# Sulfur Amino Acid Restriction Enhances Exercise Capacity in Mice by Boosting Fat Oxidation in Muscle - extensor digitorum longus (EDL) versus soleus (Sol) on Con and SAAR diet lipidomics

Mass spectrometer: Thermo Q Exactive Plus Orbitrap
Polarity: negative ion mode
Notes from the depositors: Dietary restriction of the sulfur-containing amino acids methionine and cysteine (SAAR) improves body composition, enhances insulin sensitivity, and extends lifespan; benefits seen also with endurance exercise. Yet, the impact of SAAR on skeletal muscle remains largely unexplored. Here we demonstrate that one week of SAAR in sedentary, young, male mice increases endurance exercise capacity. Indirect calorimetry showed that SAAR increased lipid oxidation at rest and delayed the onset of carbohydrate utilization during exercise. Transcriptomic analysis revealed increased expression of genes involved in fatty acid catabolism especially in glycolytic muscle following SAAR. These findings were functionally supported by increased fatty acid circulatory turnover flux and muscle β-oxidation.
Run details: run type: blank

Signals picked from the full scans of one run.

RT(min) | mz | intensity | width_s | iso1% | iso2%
12.40 | 651.557 | 1.9e4 | 7 | - | -
12.40 | 523.473 | 1.8e4 | 17 | - | -
12.40 | 734.949 | 1.6e4 | 9 | - | -
12.42 | 967.755 | 5.2e4 | 11 | 68 | -
12.42 | 269.103 | 2.1e4 | 70 | - | -
12.42 | 888.621 | 1.8e4 | 24 | - | -
12.42 | 267.144 | 1.7e4 | 14 | - | -
12.42 | 371.171 | 1.6e4 | 17 | - | -
12.44 | 231.087 | 5.2e4 | 230 | - | -
12.44 | 240.871 | 5.2e4 | 176 | - | -
12.44 | 655.578 | 4.1e4 | 10 | - | -
12.44 | 688.967 | 3.5e4 | 137 | - | -
12.44 | 253.108 | 2.0e4 | 11 | - | -
12.44 | 378.945 | 1.8e4 | 41 | - | -
12.44 | 761.392 | 1.7e4 | 30 | - | -
12.44 | 287.150 | 1.6e4 | 20 | - | -
12.44 | 684.599 | 1.5e4 | 29 | - | -
12.47 | 570.474 | 4.4e4 | 10 | - | -
12.47 | 577.520 | 3.9e4 | 16 | 41 | -
12.47 | 760.302 | 2.9e4 | 14 | - | -
12.47 | 812.591 | 2.2e4 | 17 | - | -
12.47 | 285.171 | 1.5e4 | 14 | - | -
12.47 | 339.291 | 1.5e4 | 21 | - | -
12.49 | 543.455 | 2.2e4 | 7 | - | -
12.49 | 384.320 | 2.2e4 | 6 | - | -
12.49 | 236.871 | 2.2e4 | 60 | - | -
12.49 | 237.077 | 1.8e4 | 32 | - | -
12.49 | 650.949 | 1.7e4 | 23 | - | -
12.49 | 222.932 | 1.5e4 | 11 | - | -
12.49 | 255.160 | 1.5e4 | 27 | - | -
12.52 | 453.395 | 2.6e4 | 26 | - | -
12.52 | 239.871 | 2.3e4 | 66 | - | -
12.52 | 369.128 | 1.8e4 | 54 | - | -
12.52 | 313.192 | 1.6e4 | 36 | - | -
12.52 | 304.935 | 1.5e4 | 19 | - | -
12.52 | 380.906 | 1.4e4 | 14 | - | -
12.54 | 355.322 | 2.8e4 | 19 | - | -
12.54 | 821.647 | 1.8e4 | 14 | - | -
12.54 | 379.252 | 1.6e4 | 9 | - | -
12.56 | 255.106 | 2.8e4 | 13 | - | -
12.56 | 758.972 | 2.3e4 | 13 | - | -
12.56 | 401.218 | 1.8e4 | 24 | - | -
12.56 | 248.080 | 1.7e4 | 9 | - | -
12.56 | 587.266 | 1.5e4 | 44 | - | -
12.56 | 767.688 | 1.5e4 | 17 | - | -
12.59 | 706.958 | 2.9e4 | 60 | - | -
12.59 | 473.239 | 1.8e4 | 13 | - | -
12.59 | 344.986 | 1.5e4 | 11 | - | -
12.61 | 766.614 | 2.8e4 | 62 | - | -
12.61 | 299.114 | 1.9e4 | 56 | - | -
12.61 | 338.862 | 1.4e4 | 11 | - | -
12.64 | 441.263 | 1.6e4 | 17 | - | -
12.64 | 371.171 | 1.4e4 | 10 | - | -
12.64 | 374.855 | 1.3e4 | 13 | - | -
12.66 | 760.293 | 2.7e4 | 9 | - | -
12.66 | 409.333 | 2.1e4 | 10 | - | -
12.66 | 355.286 | 1.8e4 | 24 | - | -
12.68 | 551.504 | 4.9e4 | 11 | - | -
12.68 | 509.458 | 3.0e4 | 14 | - | -
12.68 | 646.954 | 2.7e4 | 87 | - | -
12.68 | 423.223 | 2.1e4 | 19 | - | -
12.68 | 241.072 | 1.7e4 | 32 | - | -
12.71 | 635.562 | 3.1e4 | 34 | - | -
12.71 | 665.547 | 2.2e4 | 6 | - | -
12.71 | 225.186 | 1.9e4 | 54 | - | -
12.71 | 698.558 | 1.7e4 | 14 | - | -
12.71 | 381.337 | 1.6e4 | 20 | - | -
12.73 | 335.296 | 4.6e4 | 16 | - | -
12.73 | 337.206 | 3.5e4 | 134 | - | -
12.73 | 672.293 | 2.9e4 | 9 | - | -
12.73 | 388.156 | 2.0e4 | 49 | - | -
12.73 | 763.270 | 1.9e4 | 22 | - | -
12.73 | 289.129 | 1.5e4 | 14 | - | -
12.76 | 768.312 | 5.0e4 | 14 | - | -
12.76 | 521.494 | 4.7e4 | 11 | - | -
12.76 | 727.601 | 3.5e4 | 22 | 54 | -
12.76 | 301.202 | 1.9e4 | 33 | - | -
12.76 | 396.147 | 1.8e4 | 29 | - | -
12.76 | 282.954 | 1.5e4 | 23 | - | -
12.76 | 235.134 | 1.4e4 | 24 | - | -
12.78 | 607.568 | 2.7e4 | 10 | - | -
12.78 | 705.962 | 2.5e4 | 64 | - | -
12.78 | 381.231 | 1.9e4 | 74 | - | -
12.78 | 713.586 | 1.8e4 | 13 | - | -
12.78 | 317.124 | 1.4e4 | 7 | - | -
12.80 | 425.400 | 1.3e4 | 7 | - | -
12.80 | 259.999 | 1.2e4 | 16 | - | -
12.83 | 941.206 | 3.2e4 | 7 | 77 | 98
12.83 | 665.574 | 2.3e4 | 37 | - | -
12.83 | 231.124 | 2.1e4 | 43 | - | -
12.83 | 304.935 | 1.7e4 | 11 | - | -
12.83 | 410.163 | 1.6e4 | 14 | - | -
12.83 | 224.028 | 1.6e4 | 9 | - | -
12.83 | 577.521 | 1.4e4 | 13 | - | -
12.85 | 313.079 | 3.7e4 | 9 | - | -
12.85 | 239.060 | 3.5e4 | 16 | - | -
12.85 | 353.343 | 2.7e4 | 48 | - | -
12.85 | 731.621 | 2.3e4 | 11 | - | -
12.85 | 297.047 | 2.2e4 | 9 | - | -
12.85 | 331.140 | 1.8e4 | 19 | - | -
